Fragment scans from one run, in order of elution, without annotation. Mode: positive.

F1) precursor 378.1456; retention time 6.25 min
154.096	44
172.970	37
183.102	31
185.013	37
190.137	50
297.242	100
298.240	49
316.875	29
353.812	6
358.284	38
359.226	34
376.257	33
376.322	25

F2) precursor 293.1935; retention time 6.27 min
96.087	25
106.048	24
112.078	32
122.099	19
125.139	24
127.883	19
142.125	29
151.109	27
153.127	31
156.069	30
160.134	100
160.162	16
161.136	43
166.980	25
169.121	10
177.022	35
224.156	17
226.953	21
241.021	39
267.153	22
273.206	30
277.218	81
279.000	7
291.193	31
291.241	20

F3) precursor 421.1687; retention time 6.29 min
181.160	84
195.965	98
221.050	78
265.105	60
270.327	27
304.101	13
321.143	73
342.311	84
347.181	89
357.799	98
359.913	40
360.034	91
363.145	89
365.135	100
377.226	51
379.995	91
410.048	60
418.379	98
419.067	84
419.149	76

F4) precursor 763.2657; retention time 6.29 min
151.078	21
203.048	24
255.235	21
312.902	27
327.163	27
348.253	24
365.141	24
369.008	22
379.208	31
386.880	26
421.230	100
421.977	24
422.233	29
422.267	19
439.204	24
441.894	22
470.892	19
510.828	26
520.276	24
541.102	19
553.874	20
691.240	30
706.068	25
710.517	28
729.891	24
760.439	27
760.951	73
761.440	38

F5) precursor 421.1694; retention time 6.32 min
150.004	15
179.037	21
184.180	17
220.974	15
227.199	22
228.214	13
275.188	21
303.058	11
334.343	10
341.268	100
341.318	20
342.267	7
397.144	19
398.176	14
401.267	10
419.231	16

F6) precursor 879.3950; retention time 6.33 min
77.048	97
173.137	66
176.038	64
305.174	61
339.148	68
374.988	58
443.199	100
447.870	59
471.047	53
529.348	66
595.902	66
629.233	56
634.836	53
674.165	95
676.342	68
697.401	61
708.126	53
726.443	56
745.136	68
747.442	61
752.875	56
791.072	81
794.457	68
801.450	54
848.520	66
860.608	59
863.413	61
875.830	78

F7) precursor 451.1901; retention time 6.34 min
135.007	64
227.202	100
241.120	48
246.048	77
257.941	67
320.010	59
324.346	64
330.757	72
341.233	64
353.262	50
365.115	52
365.157	69
369.123	53
371.167	70
381.299	66
383.451	70
385.222	61
385.714	61
403.110	52
412.188	50
420.172	53
428.213	50
432.155	67
437.189	70
437.241	61
438.195	53
448.418	86
449.206	50

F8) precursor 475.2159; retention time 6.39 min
135.007	28
183.096	78
214.129	72
227.118	78
293.800	72
295.193	63
339.874	54
351.133	78
359.079	81
365.146	80
374.179	100
379.157	48
385.195	85
391.205	69
404.199	70
408.221	48
433.177	76
434.346	65
441.964	48
449.236	63
451.225	67
455.292	46
463.181	67
469.153	80
472.340	61
472.402	33
473.235	65
473.339	61

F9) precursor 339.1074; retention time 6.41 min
135.014	58
142.938	76
148.196	42
243.061	61
280.128	51
283.251	28
296.032	68
301.141	100
306.716	58
324.323	21
337.165	56
337.329	68

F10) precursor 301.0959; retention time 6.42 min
106.919	96
145.078	69
147.125	100
205.083	65
219.067	71
219.117	98
221.098	63
222.051	33
239.131	79
245.078	69
246.077	52
257.791	37
258.242	88
258.773	98
263.190	63
266.753	83
273.843	23
281.242	75
286.186	67
292.301	67
299.197	87

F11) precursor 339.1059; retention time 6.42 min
120.155	40
142.938	62
203.173	64
252.113	10
257.254	62
258.949	75
279.170	90
279.772	48
279.815	52
282.284	56
301.139	90
302.123	90
308.189	89
324.321	62
329.662	73
337.165	100

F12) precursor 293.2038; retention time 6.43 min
97.092	33
124.111	35
142.125	60
142.147	38
146.117	22
147.980	28
158.966	24
160.136	100
161.144	41
180.069	12
186.122	4
198.960	7
214.155	28
229.036	22
232.163	30
233.968	34
254.009	22
273.210	30
273.247	32
274.215	37

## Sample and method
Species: Homo sapiens
Instrument: maXis
Preparation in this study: Moist swabs (50% ethanol), extracted in ethanol-water (1:1); reverse-phase C18 LC, ESI positive, Bruker maXis Impact MS/MS.
Clinical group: healthy
Method: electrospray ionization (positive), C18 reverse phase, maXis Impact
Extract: ethanol-water (1:1)
Material: skin swab
Dataset: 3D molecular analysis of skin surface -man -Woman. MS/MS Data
